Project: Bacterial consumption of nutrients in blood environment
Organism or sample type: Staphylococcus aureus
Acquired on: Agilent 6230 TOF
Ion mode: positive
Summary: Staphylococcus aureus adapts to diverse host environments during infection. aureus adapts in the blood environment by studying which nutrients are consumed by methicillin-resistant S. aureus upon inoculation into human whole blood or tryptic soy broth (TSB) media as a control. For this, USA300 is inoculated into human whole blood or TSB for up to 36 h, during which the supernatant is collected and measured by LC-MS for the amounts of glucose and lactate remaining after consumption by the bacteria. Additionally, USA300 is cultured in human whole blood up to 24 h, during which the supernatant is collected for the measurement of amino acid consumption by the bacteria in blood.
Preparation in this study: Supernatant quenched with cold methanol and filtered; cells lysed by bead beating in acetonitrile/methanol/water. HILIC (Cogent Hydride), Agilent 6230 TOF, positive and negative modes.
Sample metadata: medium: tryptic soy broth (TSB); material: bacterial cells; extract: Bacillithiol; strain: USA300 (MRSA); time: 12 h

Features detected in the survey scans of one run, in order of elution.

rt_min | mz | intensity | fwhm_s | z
11.12 | 279.151 | 1.2e4 | 7 | -
11.12 | 387.254 | 9.9e3 | 6 | -
11.12 | 321.152 | 9.3e3 | 16 | -
11.12 | 510.270 | 8.6e3 | 5 | -
11.12 | 256.052 | 8.0e3 | 44 | -
11.12 | 323.182 | 6.8e3 | 30 | -
11.12 | 437.241 | 6.5e3 | 13 | -
11.13 | 717.314 | 9.9e3 | 4 | -
11.13 | 229.147 | 5.6e3 | 21 | -
11.15 | 486.396 | 1.6e4 | 6 | -
11.15 | 355.141 | 1.4e4 | 6 | -
11.15 | 381.171 | 1.4e4 | 5 | -
11.15 | 266.173 | 6.0e3 | 15 | -
11.17 | 147.074 | 3.3e4 | 141 | -
11.17 | 466.215 | 2.1e4 | 5 | -
11.17 | 196.147 | 1.7e4 | 10 | -
11.17 | 424.198 | 1.2e4 | 8 | -
11.17 | 411.205 | 1.0e4 | 8 | -
11.17 | 389.269 | 8.8e3 | 11 | -
11.17 | 228.141 | 8.3e3 | 41 | -
11.17 | 581.308 | 5.8e3 | 17 | -
11.17 | 567.292 | 5.7e3 | 14 | -
11.18 | 445.370 | 4.2e4 | 6 | 1
11.18 | 467.352 | 3.6e4 | 6 | 1
11.18 | 230.147 | 1.4e4 | 17 | -
11.18 | 470.376 | 1.1e4 | 8 | -
11.18 | 86.095 | 1.0e4 | 26 | -
11.18 | 492.356 | 9.9e3 | 4 | -
11.18 | 584.432 | 8.7e3 | 5 | -
11.18 | 495.330 | 8.4e3 | 5 | -
11.18 | 777.451 | 7.8e3 | 8 | -
11.18 | 378.189 | 7.7e3 | 18 | -
11.18 | 342.121 | 6.7e3 | 4 | -
11.18 | 437.248 | 5.9e3 | 54 | -
11.20 | 473.348 | 4.7e4 | 7 | 2
11.20 | 484.336 | 2.8e4 | 6 | 2
11.20 | 321.147 | 9.8e3 | 48 | -
11.20 | 945.672 | 8.4e3 | 5 | -
11.20 | 923.689 | 6.8e3 | 4 | -
11.22 | 184.148 | 4.1e4 | 10 | -
11.22 | 302.213 | 3.3e4 | 7 | 1
11.22 | 277.173 | 2.0e4 | 9 | -
11.22 | 86.060 | 1.2e4 | 45 | -
11.22 | 324.194 | 1.0e4 | 12 | -
11.22 | 430.168 | 1.0e4 | 51 | -
11.22 | 199.996 | 7.6e3 | 69 | -
11.22 | 431.353 | 6.8e3 | 5 | -
11.23 | 253.136 | 1.5e4 | 9 | -
11.23 | 295.212 | 7.6e3 | 19 | -
11.23 | 425.184 | 7.1e3 | 7 | -
11.23 | 452.222 | 6.0e3 | 7 | -
11.25 | 264.109 | 3.2e4 | 6 | -
11.25 | 277.069 | 1.4e4 | 47 | -
11.25 | 350.191 | 7.9e3 | 9 | -
11.25 | 265.125 | 6.4e3 | 16 | -
11.27 | 252.173 | 1.6e4 | 7 | -
11.27 | 351.202 | 6.4e3 | 13 | -
11.28 | 304.155 | 4.4e4 | 6 | -
11.28 | 396.169 | 3.9e4 | 6 | -
11.28 | 315.307 | 3.1e4 | 4 | 1
11.28 | 191.107 | 2.2e4 | 5 | 1
11.28 | 305.165 | 2.0e4 | 145 | -
11.28 | 625.446 | 1.3e4 | 8 | 1
11.28 | 413.163 | 9.1e3 | 5 | -
11.28 | 466.228 | 8.2e3 | 8 | -
11.30 | 135.116 | 9.2e3 | 66 | -
11.30 | 624.339 | 8.9e3 | 45 | -
11.30 | 369.249 | 7.9e3 | 46 | -
11.30 | 553.282 | 7.5e3 | 4 | -
11.30 | 365.188 | 5.8e3 | 20 | -
11.32 | 170.133 | 3.2e4 | 8 | -
11.32 | 1067.445 | 1.6e4 | 5 | 1
11.32 | 889.376 | 1.2e4 | 5 | -
11.32 | 507.226 | 9.8e3 | 83 | -
11.32 | 159.590 | 9.5e3 | 4 | -
11.32 | 879.445 | 9.2e3 | 8 | -
11.33 | 367.178 | 4.4e4 | 6 | -
11.33 | 413.271 | 1.4e4 | 6 | -
11.33 | 148.128 | 1.4e4 | 102 | -
11.33 | 679.320 | 1.3e4 | 8 | 1
11.33 | 739.337 | 1.2e4 | 5 | -
11.33 | 373.348 | 7.7e3 | 4 | -
11.35 | 468.225 | 2.9e4 | 5 | 1
11.35 | 143.119 | 2.0e4 | 121 | -
11.35 | 251.121 | 1.2e4 | 10 | -
11.35 | 99.041 | 1.2e4 | 65 | -
11.35 | 810.374 | 9.3e3 | 6 | -
11.35 | 193.100 | 8.9e3 | 4 | -
11.35 | 393.313 | 7.0e3 | 5 | -
11.35 | 193.134 | 5.6e3 | 4 | -
11.37 | 266.168 | 2.0e4 | 7 | -
11.37 | 332.570 | 9.0e3 | 14 | -
11.37 | 299.052 | 8.8e3 | 44 | -
11.37 | 213.123 | 7.6e3 | 5 | -
11.37 | 750.334 | 6.6e3 | 11 | -
11.37 | 355.213 | 6.2e3 | 5 | -
11.37 | 381.208 | 5.9e3 | 7 | -
11.37 | 415.299 | 5.8e3 | 4 | -
11.37 | 437.243 | 5.6e3 | 10 | -
11.38 | 686.101 | 1.3e4 | 16 | 1
